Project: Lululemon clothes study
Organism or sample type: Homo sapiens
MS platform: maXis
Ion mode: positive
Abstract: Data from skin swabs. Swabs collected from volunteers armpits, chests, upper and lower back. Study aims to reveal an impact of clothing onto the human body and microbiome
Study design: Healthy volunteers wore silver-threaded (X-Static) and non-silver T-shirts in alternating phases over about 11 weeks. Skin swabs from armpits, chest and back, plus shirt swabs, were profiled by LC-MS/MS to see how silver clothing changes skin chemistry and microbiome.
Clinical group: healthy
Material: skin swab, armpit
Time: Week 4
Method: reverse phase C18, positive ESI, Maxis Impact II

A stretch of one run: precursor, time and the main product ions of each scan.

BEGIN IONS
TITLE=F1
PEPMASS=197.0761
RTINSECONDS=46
197.076 100
177.970 28
185.081 24
179.036 22
188.968 21
102.973 19
107.088 19
194.846 13
137.049 5
END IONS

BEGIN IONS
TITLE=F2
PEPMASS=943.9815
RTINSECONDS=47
943.994 100
748.275 25
738.875 18
762.775 15
280.008 14
716.741 14
785.532 12
935.337 12
932.032 9
930.665 6
END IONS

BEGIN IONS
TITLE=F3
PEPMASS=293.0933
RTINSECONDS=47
262.912 100
132.074 90
160.059 83
245.000 83
181.032 75
133.048 70
160.079 65
247.087 65
176.124 58
201.044 55
END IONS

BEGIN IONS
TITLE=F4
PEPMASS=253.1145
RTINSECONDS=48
253.117 100
234.949 26
88.038 24
230.043 24
239.924 24
217.097 23
206.119 21
97.061 19
139.052 19
140.054 19
END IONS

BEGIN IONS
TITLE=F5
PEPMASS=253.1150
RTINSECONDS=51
253.118 100
115.956 15
139.053 14
193.096 14
234.951 14
124.031 13
97.063 13
203.022 12
149.966 11
151.063 11
END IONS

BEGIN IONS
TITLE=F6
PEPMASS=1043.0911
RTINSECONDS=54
922.014 100
122.095 92
105.065 54
123.096 48
764.271 35
923.034 30
297.138 27
453.947 25
565.968 25
106.076 24
END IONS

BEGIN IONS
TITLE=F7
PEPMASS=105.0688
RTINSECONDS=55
105.069 100
103.080 5
END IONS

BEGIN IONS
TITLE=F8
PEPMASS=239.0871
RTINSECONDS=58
239.088 100
163.078 27
129.103 26
229.068 25
111.079 20
133.103 19
221.032 15
117.090 12
END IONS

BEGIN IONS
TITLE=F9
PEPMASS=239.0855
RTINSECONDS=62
239.088 100
111.093 32
186.977 32
206.997 32
185.005 27
203.071 25
185.043 23
163.079 21
181.080 21
221.076 18
END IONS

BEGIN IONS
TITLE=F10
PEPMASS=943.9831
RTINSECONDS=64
943.990 100
589.745 33
549.013 26
603.413 24
738.284 22
745.956 22
351.215 19
659.850 19
713.912 19
574.796 18
END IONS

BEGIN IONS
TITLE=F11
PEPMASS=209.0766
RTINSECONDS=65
209.079 100
191.147 37
191.117 32
191.096 30
136.925 29
174.137 28
168.915 27
165.091 26
127.036 25
105.079 23
END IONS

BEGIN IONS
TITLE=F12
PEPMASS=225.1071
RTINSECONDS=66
225.109 100
191.139 31
99.080 25
177.976 23
162.063 22
121.068 22
148.094 20
166.132 19
206.072 19
159.965 19
END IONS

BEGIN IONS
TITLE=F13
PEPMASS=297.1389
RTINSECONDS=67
292.078 100
105.032 84
217.863 78
234.077 78
295.122 76
139.047 73
239.091 68
263.131 65
207.114 57
178.096 46
END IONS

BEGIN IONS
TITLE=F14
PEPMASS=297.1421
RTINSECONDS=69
297.146 100
139.028 21
153.072 21
121.035 20
154.094 20
141.048 19
139.052 18
95.085 15
239.098 15
280.972 14
END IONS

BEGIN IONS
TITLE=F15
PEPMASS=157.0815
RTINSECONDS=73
157.083 100
141.093 20
END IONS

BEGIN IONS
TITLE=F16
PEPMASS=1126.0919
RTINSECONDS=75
205.097 100
922.011 51
188.073 44
206.100 37
189.070 23
923.015 20
205.068 13
207.100 13
904.771 13
922.462 12
END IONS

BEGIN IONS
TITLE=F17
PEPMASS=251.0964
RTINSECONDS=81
251.098 100
152.033 37
183.100 34
233.079 24
105.037 20
234.962 18
117.089 18
170.964 16
193.035 15
171.050 14
END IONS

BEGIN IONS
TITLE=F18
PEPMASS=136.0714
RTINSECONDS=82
136.072 100
END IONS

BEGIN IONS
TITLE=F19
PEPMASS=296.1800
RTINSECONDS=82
183.099 100
191.078 14
107.085 13
183.146 12
184.094 12
162.060 12
255.054 12
139.048 9
165.089 8
181.074 7
END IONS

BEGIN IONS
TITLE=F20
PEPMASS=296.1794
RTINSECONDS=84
183.098 100
255.057 19
185.108 16
275.230 15
243.901 15
136.044 14
139.047 13
216.988 13
286.153 11
125.098 10
END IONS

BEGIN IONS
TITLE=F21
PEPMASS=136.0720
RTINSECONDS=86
136.073 100
116.964 15
END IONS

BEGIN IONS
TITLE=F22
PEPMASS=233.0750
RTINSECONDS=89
233.079 100
218.113 21
215.144 18
176.114 14
214.931 14
216.039 13
216.077 12
217.109 8
END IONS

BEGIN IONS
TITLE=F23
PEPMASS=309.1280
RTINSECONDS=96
211.098 100
182.081 97
307.151 97
212.927 94
142.937 84
195.097 84
244.972 84
307.267 71
265.110 65
263.077 58
END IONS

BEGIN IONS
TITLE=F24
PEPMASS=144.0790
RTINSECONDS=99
144.082 100
117.014 18
138.991 15
115.109 14
120.981 11
115.969 10
125.096 9
END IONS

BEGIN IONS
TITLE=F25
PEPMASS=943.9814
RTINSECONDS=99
729.039 100
341.984 91
210.080 88
735.808 68
557.035 65
707.880 65
893.241 65
470.115 59
463.077 47
402.443 41
END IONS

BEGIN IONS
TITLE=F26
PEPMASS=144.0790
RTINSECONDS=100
144.082 100
84.959 19
81.070 17
115.965 17
127.001 17
124.984 17
106.960 16
102.975 15
137.086 15
125.986 14
END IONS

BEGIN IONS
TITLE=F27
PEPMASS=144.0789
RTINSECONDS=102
144.081 100
102.971 57
133.977 35
84.949 31
125.991 31
115.079 30
126.951 25
84.964 17
END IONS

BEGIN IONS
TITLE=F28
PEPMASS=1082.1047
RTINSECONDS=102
161.109 100
144.080 67
162.111 36
662.934 26
822.024 24
413.160 23
922.033 23
1002.686 23
959.703 17
569.879 16
END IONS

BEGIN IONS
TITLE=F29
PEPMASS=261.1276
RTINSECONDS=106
261.131 100
143.094 8
181.048 7
197.046 7
194.088 6
161.076 5
225.161 5
235.066 5
245.075 5
165.117 4
END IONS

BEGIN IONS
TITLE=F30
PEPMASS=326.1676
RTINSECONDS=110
326.172 100
194.092 23
241.208 19
264.179 19
166.098 18
209.088 18
303.043 17
309.074 17
120.080 16
149.058 16
END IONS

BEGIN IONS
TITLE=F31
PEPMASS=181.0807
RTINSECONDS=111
159.971 100
162.091 60
163.033 55
86.093 49
164.095 48
118.978 46
123.044 46
145.086 46
84.959 45
167.098 42
END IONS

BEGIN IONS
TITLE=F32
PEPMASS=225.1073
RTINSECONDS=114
162.025 100
161.964 91
223.091 87
167.098 78
207.094 72
188.964 66
209.089 59
210.083 59
160.046 53
212.988 47
END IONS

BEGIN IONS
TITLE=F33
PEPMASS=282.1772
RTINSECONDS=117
282.179 100
253.155 24
223.101 16
265.158 13
250.029 11
266.156 11
277.090 11
188.095 10
263.898 10
95.063 10
END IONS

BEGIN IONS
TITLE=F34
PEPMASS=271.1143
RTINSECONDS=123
139.035 100
210.068 79
217.129 74
183.103 70
250.116 70
254.085 70
226.087 63
123.079 61
149.055 56
162.050 56
END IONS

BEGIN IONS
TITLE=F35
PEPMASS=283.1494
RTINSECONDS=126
283.151 100
97.101 31
198.118 31
105.073 25
252.060 25
121.044 24
225.087 24
242.072 23
251.031 22
265.144 21
END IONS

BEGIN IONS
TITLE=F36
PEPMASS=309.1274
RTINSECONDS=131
309.129 100
296.102 23
284.068 22
97.065 20
261.068 20
239.030 20
245.050 16
290.094 16
307.256 16
212.059 15
END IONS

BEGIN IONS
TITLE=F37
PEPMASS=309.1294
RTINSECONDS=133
309.132 100
260.065 22
287.127 19
307.151 18
85.028 17
183.057 16
141.095 14
195.082 14
196.959 14
155.065 14
END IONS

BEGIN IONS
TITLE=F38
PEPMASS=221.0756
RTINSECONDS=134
87.043 100
135.079 94
203.102 86
157.972 83
84.081 77
113.058 74
203.025 49
198.129 43
END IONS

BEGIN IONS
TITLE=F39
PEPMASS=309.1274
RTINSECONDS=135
309.131 100
209.094 20
239.159 18
206.141 13
253.044 13
276.056 13
289.044 13
286.105 12
232.161 12
98.060 11
END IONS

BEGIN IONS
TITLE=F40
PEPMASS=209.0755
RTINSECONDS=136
209.075 100
193.085 25
105.032 23
159.022 22
193.132 20
192.142 18
183.030 16
179.038 15
178.061 14
181.007 14
END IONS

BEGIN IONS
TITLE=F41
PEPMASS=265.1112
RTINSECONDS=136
265.114 100
246.073 60
183.060 55
152.034 51
133.947 49
197.129 40
123.079 38
218.935 38
231.131 36
249.157 28
END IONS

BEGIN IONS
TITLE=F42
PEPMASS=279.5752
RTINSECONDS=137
185.080 100
268.072 86
277.076 72
263.094 48
169.052 33
259.060 29
165.102 28
251.107 27
189.990 26
187.029 25
END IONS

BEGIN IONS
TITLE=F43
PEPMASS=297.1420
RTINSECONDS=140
297.143 100
237.124 34
219.117 30
136.069 29
261.075 29
284.055 28
160.107 27
169.045 26
183.106 26
279.082 26
END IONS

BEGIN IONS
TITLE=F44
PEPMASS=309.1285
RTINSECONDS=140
309.129 100
224.963 23
299.039 23
139.047 21
184.072 21
250.151 21
117.055 19
255.048 17
225.041 16
289.071 16
END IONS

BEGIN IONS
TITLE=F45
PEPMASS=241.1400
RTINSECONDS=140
241.143 100
182.998 25
123.070 22
179.105 18
181.085 17
207.138 16
109.069 15
225.139 14
195.096 13
210.109 13
END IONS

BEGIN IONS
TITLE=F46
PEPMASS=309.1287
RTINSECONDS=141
309.133 100
139.052 33
233.907 30
251.130 28
279.052 28
139.075 27
255.048 27
286.042 25
233.103 23
252.105 22
END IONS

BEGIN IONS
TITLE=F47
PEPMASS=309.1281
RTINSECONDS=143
291.089 100
269.063 96
289.091 72
292.122 67
298.117 65
212.915 57
245.103 54
161.093 52
222.128 50
301.122 46
END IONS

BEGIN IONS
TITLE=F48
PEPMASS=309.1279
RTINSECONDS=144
309.132 100
294.111 21
249.104 19
251.144 19
175.082 18
231.108 18
123.057 17
157.087 15
161.061 14
165.086 14
END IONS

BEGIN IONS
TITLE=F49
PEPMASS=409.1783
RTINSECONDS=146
409.184 100
341.152 12
102.052 9
86.096 8
278.148 8
239.082 8
121.040 7
325.149 7
139.054 7
225.098 7
END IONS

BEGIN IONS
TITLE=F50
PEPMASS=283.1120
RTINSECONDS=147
265.142 100
281.145 56
112.086 54
261.107 50
139.047 49
281.120 46
210.123 45
181.136 44
247.130 42
125.060 40
END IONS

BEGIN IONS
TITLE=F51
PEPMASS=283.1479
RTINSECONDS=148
283.151 100
265.139 24
266.142 11
268.072 10
199.033 9
208.090 8
215.203 8
172.083 8
251.141 8
268.000 8
END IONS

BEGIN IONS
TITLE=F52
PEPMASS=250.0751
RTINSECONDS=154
107.048 100
219.025 93
239.057 82
184.058 56
185.044 53
139.049 50
141.041 44
146.102 44
115.028 43
214.922 39
END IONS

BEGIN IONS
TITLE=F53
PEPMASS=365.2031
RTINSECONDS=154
365.205 100
347.198 33
309.138 26
329.185 23
184.056 22
250.075 21
99.043 19
309.166 19
121.106 18
154.121 17
END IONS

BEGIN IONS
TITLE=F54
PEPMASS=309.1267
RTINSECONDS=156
193.071 100
161.104 84
162.022 84
223.127 76
235.047 76
179.057 74
181.090 74
247.138 68
290.108 68
290.135 68
END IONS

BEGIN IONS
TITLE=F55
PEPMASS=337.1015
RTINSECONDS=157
337.100 100
227.116 27
253.045 27
201.077 26
335.175 26
281.008 24
271.083 23
327.087 22
301.012 22
321.332 20
END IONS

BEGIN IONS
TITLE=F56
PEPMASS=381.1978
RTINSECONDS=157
381.200 100
125.094 28
323.090 26
379.179 25
363.188 22
143.108 20
248.142 19
156.055 18
163.104 17
165.063 17
END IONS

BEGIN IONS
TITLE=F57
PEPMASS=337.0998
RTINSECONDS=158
337.103 100
274.088 33
233.061 24
139.110 23
279.156 23
107.081 21
168.112 21
257.995 21
130.053 20
225.104 19
END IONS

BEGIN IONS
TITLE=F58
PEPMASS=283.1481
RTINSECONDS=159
265.141 100
223.126 83
281.135 80
133.066 76
208.102 73
222.185 73
203.068 71
265.035 71
177.061 66
233.082 63
END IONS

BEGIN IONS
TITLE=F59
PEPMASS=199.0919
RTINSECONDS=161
199.096 100
95.048 26
189.102 21
93.065 17
119.030 17
151.105 17
158.002 17
182.971 17
174.079 15
81.005 13
END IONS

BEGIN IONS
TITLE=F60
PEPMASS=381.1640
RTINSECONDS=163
121.041 100
239.087 72
350.119 59
363.198 52
245.059 51
144.113 49
209.111 48
86.958 45
143.111 45
258.078 45
END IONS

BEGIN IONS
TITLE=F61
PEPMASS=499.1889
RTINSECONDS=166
499.196 100
151.037 53
281.129 34
313.092 23
181.045 22
444.736 22
496.179 22
162.068 22
315.985 22
327.022 22
END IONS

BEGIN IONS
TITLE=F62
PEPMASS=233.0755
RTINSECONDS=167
233.079 100
217.112 64
143.053 37
136.125 33
181.911 33
157.055 31
101.058 28
155.044 25
160.990 25
217.075 23
END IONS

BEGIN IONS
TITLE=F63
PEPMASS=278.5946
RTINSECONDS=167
127.036 100
182.056 97
135.072 95
113.062 87
139.037 82
257.093 72
219.099 69
217.108 67
191.042 62
140.989 59
END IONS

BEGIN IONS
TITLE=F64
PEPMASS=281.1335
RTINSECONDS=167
281.137 100
231.073 20
207.083 18
212.076 16
223.097 16
245.159 16
143.051 15
183.105 15
97.029 15
163.084 15
END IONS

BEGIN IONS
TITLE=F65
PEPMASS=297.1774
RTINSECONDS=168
297.181 100
286.901 21
279.165 17
256.047 16
277.060 15
237.161 15
202.149 14
221.100 14
226.096 14
231.086 13
END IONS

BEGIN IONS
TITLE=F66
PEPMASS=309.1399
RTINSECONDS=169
309.142 100
139.051 11
293.161 7
307.155 6
241.105 6
271.148 6
175.090 5
193.074 5
137.091 5
290.087 5
END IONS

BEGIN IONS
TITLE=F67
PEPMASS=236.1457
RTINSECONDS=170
113.059 100
219.121 17
220.109 8
147.076 8
115.068 6
231.058 5
164.953 5
223.097 5
114.067 5
101.058 5
END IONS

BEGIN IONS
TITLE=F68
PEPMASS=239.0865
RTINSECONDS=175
239.087 100
196.018 19
149.094 18
75.045 15
133.102 14
179.062 14
155.106 12
223.094 11
221.108 11
172.993 10
END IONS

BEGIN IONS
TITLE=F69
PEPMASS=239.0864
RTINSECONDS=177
239.087 100
163.084 23
154.086 17
227.089 16
236.034 16
177.090 16
171.094 15
179.088 15
158.067 13
175.100 13
END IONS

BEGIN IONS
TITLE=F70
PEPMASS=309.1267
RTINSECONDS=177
309.130 100
181.047 32
133.059 30
265.031 28
298.164 27
122.096 26
229.074 26
139.052 23
283.080 23
236.003 22
END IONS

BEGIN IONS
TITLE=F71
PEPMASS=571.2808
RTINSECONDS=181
309.142 100
307.154 33
121.066 29
321.139 28
181.047 28
514.899 28
308.150 27
429.196 27
569.323 26
182.051 25
END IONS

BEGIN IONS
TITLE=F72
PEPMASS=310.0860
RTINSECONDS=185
310.086 100
263.106 67
308.150 63
291.103 56
291.151 56
219.068 52
173.137 45
224.068 45
281.095 40
146.044 38
END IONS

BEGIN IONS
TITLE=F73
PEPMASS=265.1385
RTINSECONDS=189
265.141 100
249.148 17
189.134 14
177.056 12
178.958 12
231.142 11
159.125 10
163.112 9
167.042 9
183.133 9
END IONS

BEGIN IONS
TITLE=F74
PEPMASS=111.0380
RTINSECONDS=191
99.531 100
99.013 35
90.524 32
99.513 24
END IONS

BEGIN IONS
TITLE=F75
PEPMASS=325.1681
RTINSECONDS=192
325.172 100
323.193 39
310.094 29
140.071 28
166.076 26
230.919 25
99.078 24
183.136 23
196.102 23
297.196 23
END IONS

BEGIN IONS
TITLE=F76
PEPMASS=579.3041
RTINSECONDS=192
266.115 100
337.113 100
121.103 97
267.127 95
435.013 90
312.135 85
415.164 85
338.197 79
522.911 79
445.157 77
END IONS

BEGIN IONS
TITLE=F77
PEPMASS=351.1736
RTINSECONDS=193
351.179 100
260.062 33
311.196 29
257.886 27
273.113 27
251.129 27
96.059 24
253.007 24
267.130 24
291.113 24
END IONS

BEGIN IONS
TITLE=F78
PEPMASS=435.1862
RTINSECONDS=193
435.192 100
107.049 28
133.064 23
139.052 17
249.113 9
136.074 9
339.146 8
421.120 8
209.085 8
247.071 8
END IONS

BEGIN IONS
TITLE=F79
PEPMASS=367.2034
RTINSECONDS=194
365.188 100
321.021 61
237.180 59
351.223 55
195.094 54
269.099 54
225.083 52
267.120 52
309.151 52
278.178 50
END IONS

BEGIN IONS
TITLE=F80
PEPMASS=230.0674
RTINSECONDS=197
105.033 100
230.070 61
212.102 47
215.023 37
149.062 32
150.063 31
207.055 25
197.013 24
163.038 21
160.997 19
END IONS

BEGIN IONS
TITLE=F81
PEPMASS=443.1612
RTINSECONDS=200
233.078 100
441.242 33
213.095 32
392.651 31
158.092 30
353.188 29
433.172 28
246.101 27
426.297 27
177.087 26
END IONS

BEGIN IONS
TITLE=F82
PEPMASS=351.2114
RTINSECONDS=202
351.215 100
235.091 12
261.103 11
285.069 11
349.169 11
349.200 11
223.133 10
291.153 10
317.168 10
236.111 9
END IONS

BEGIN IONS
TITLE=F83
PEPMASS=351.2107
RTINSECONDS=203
198.056 100
300.024 66
322.196 64
349.175 57
161.086 55
133.087 53
239.151 53
349.109 53
235.136 52
248.146 50
END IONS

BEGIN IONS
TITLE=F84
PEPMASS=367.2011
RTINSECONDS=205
251.124 100
365.192 90
349.200 58
252.130 51
307.201 45
309.166 38
121.064 31
309.793 31
99.043 30
215.171 30
END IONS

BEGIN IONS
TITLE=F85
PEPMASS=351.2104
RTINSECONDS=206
351.214 100
333.203 25
235.094 17
291.902 14
179.110 12
293.131 12
288.148 11
262.070 10
224.140 10
199.112 10
END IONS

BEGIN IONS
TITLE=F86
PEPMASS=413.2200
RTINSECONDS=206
413.223 100
184.140 23
230.088 21
279.172 20
192.115 20
348.169 19
395.134 19
284.072 18
411.193 18
103.074 17
END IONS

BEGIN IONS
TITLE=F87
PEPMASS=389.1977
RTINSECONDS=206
389.201 100
177.112 29
339.928 19
133.085 19
217.106 18
261.108 18
372.253 16
349.161 15
103.079 15
331.170 15
END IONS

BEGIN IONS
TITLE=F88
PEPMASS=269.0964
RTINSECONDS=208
269.099 100
84.083 10
181.088 9
250.164 9
145.100 8
258.091 8
105.032 7
153.052 6
249.094 6
197.113 4
END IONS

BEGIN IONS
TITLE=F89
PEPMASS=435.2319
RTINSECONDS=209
435.235 100
103.075 41
133.084 24
195.121 19
239.138 18
405.116 16
263.114 15
433.215 14
209.114 13
300.183 13
END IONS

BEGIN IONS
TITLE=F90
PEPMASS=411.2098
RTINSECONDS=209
411.213 100
325.173 20
409.212 20
349.179 19
213.124 19
85.063 17
309.141 17
191.106 16
133.088 16
303.669 15
END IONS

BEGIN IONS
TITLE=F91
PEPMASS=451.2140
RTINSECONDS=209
249.150 100
406.203 78
217.109 69
203.085 61
218.207 53
249.088 53
406.126 53
409.110 53
431.241 53
207.060 51
END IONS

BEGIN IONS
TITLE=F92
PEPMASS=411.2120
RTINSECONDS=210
411.218 100
283.143 41
409.214 37
178.101 31
233.071 31
245.117 31
125.098 30
231.056 29
179.059 28
197.124 28
END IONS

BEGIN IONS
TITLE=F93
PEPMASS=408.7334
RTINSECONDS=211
407.210 100
301.026 65
365.168 63
304.161 60
195.130 58
225.104 58
243.127 56
349.281 56
209.152 54
223.094 54
END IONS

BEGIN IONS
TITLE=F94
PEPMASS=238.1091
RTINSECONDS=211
123.115 100
227.074 85
99.088 78
117.094 68
148.094 68
158.967 68
180.978 62
150.088 60
167.057 57
164.085 50
END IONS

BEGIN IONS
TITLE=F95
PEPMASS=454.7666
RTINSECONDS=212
133.087 100
147.102 97
432.723 78
89.057 68
374.979 68
177.112 67
231.071 67
328.121 65
446.262 65
452.280 65
END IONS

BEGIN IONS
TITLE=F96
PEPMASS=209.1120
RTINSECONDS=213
209.116 100
133.102 59
149.057 51
99.043 46
137.091 28
112.082 28
115.038 28
127.075 27
153.092 26
117.064 25
END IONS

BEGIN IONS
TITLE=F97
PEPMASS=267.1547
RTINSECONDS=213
267.158 100
251.091 17
167.073 16
167.106 15
241.100 15
251.119 15
151.166 14
187.078 14
265.093 14
211.074 13
END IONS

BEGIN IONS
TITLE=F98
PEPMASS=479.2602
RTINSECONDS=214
479.265 100
476.760 17
103.071 13
147.102 13
477.280 12
232.134 11
477.273 11
89.060 10
458.153 10
103.101 9
END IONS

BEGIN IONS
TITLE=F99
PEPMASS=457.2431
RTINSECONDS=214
455.240 100
133.088 24
89.058 20
177.111 17
454.677 15
168.104 15
403.250 14
221.138 14
454.210 14
437.226 13
END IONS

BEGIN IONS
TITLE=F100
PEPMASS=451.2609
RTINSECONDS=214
451.262 100
449.252 53
303.166 47
243.118 46
266.106 46
383.170 46
213.120 44
305.155 42
281.149 40
409.176 38
END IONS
